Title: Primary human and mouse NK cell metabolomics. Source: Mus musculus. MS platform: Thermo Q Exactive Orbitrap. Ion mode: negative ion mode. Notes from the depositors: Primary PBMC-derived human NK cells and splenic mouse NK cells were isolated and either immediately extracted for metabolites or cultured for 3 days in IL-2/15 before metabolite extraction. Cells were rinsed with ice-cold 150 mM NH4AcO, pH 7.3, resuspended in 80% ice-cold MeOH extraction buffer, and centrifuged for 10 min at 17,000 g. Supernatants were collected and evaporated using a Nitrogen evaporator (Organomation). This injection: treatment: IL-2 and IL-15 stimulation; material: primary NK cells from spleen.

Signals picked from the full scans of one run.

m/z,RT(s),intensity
382.844,1026,2.4e4
216.915,1026,1.7e4
97.983,1026,1.6e4
684.048,1026,1.5e4
159.965,1026,1.2e4
513.024,1026,1.2e4
160.076,1026,1.0e4
211.097,1026,9.7e3
208.097,1026,9.0e3
553.487,1026,9.0e3
331.140,1026,8.5e3
492.870,1026,7.3e3
297.243,1026,6.4e3
266.011,1029,3.5e4
222.949,1029,1.7e4
101.056,1029,1.5e4
119.001,1029,1.4e4
210.926,1029,1.2e4
96.959,1029,1.1e4
360.862,1029,1.0e4
317.197,1029,8.7e3
102.989,1029,8.1e3
210.913,1029,6.4e3
220.928,1029,5.9e3
357.192,1031,1.2e4
186.076,1031,9.3e3
239.092,1031,8.6e3
308.143,1031,7.6e3
169.123,1031,7.3e3
99.008,1033,2.7e4
261.001,1033,8.1e3
270.893,1033,8.1e3
184.097,1033,7.6e3
715.045,1033,7.3e3
116.034,1036,1.1e4
253.144,1036,8.5e3
636.023,1038,1.2e4
167.070,1038,9.0e3
244.119,1038,8.5e3
163.039,1038,7.9e3
